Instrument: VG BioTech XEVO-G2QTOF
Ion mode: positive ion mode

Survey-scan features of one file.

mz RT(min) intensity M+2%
225.191 12.79 4.4e2 -
282.994 12.79 4.4e2 -
249.124 12.79 3.6e2 -
176.967 12.79 3.2e2 -
201.018 12.79 3.0e2 -
200.023 12.79 4.6e2 -
153.961 12.79 4.0e2 -
114.016 12.79 8.4e2 -
132.531 12.79 7.9e2 -
95.044 12.79 5.6e2 -
341.905 12.79 4.1e2 -
147.075 12.79 4.1e2 -
137.963 12.79 6.9e2 -
154.968 12.79 6.8e2 -
94.546 12.79 6.7e2 -
295.888 12.79 3.5e2 -
123.040 12.79 3.1e2 -
113.102 12.80 5.0e2 -
91.008 12.80 4.8e2 -
505.192 12.80 3.5e2 -
89.008 12.80 3.1e2 -
178.988 12.80 6.6e2 -
73.532 12.80 5.2e2 -
190.979 12.80 5.0e2 -
182.021 12.80 4.2e2 -
157.974 12.80 3.2e2 -
141.959 12.80 7.7e2 -
497.257 12.80 4.6e2 -
144.987 12.80 4.3e2 -
332.917 12.80 3.7e2 -
109.522 12.80 7.4e2 -
174.956 12.80 7.2e2 -
141.956 12.80 6.7e2 -
89.506 12.80 6.5e2 -
99.512 12.80 6.5e2 -
99.969 12.80 4.6e2 -
144.986 12.80 4.3e2 -
165.982 12.80 3.7e2 -
226.012 12.80 3.4e2 -
231.975 12.80 5.5e2 -
291.977 12.80 5.4e2 -
203.975 12.80 5.1e2 -
167.012 12.80 5.0e2 -
92.502 12.80 4.9e2 -
117.959 12.80 4.7e2 -
92.004 12.80 4.7e2 -
176.952 12.80 4.6e2 -
196.991 12.80 4.0e2 -
100.510 12.80 3.6e2 -
132.033 12.80 3.2e2 -
91.006 12.81 6.0e2 -
126.972 12.81 3.6e2 -
98.961 12.81 3.0e2 -
154.966 12.81 7.7e2 -
102.033 12.81 6.0e2 -
153.959 12.81 4.0e2 -
113.517 12.81 4.0e2 -
203.972 12.81 4.6e2 -
224.989 12.81 4.1e2 -
102.035 12.81 3.8e2 -
125.985 12.81 4.0e2 -
256.918 12.81 6.2e2 -
180.001 12.81 3.4e2 -
167.016 12.82 4.2e2 -
180.007 12.82 3.6e2 -
169.976 12.82 4.4e2 -
187.983 12.82 4.7e2 -
242.979 12.82 4.2e2 -
181.987 12.82 3.6e2 -
154.989 12.83 4.1e2 -
158.986 12.83 5.5e2 -
284.907 12.83 4.6e2 -
154.991 12.83 4.9e2 -
148.064 12.84 3.7e2 -
284.914 12.84 3.5e2 -
153.956 12.84 3.2e2 -
242.983 12.84 3.1e2 -
169.980 12.84 5.3e2 -
167.997 12.85 4.7e2 -
284.910 12.85 3.3e2 -
149.988 12.87 8.3e2 -
125.963 12.87 3.9e2 -
141.956 12.87 4.3e2 -
242.987 12.87 3.0e2 -
102.012 12.87 4.2e2 -
140.949 12.87 3.8e2 -
137.965 12.88 3.8e2 -
165.982 12.88 8.7e2 -
140.952 12.88 3.7e2 -
89.506 12.88 4.5e2 -
202.949 12.88 3.2e2 -
144.981 12.89 3.1e2 -
174.953 12.89 4.5e2 -
174.961 12.89 3.9e2 -
174.956 12.89 7.2e2 -
176.952 12.89 4.5e2 -
172.955 12.89 7.1e2 -
256.916 12.90 7.6e2 -
184.989 12.90 4.5e2 -
258.915 12.91 4.3e2 -
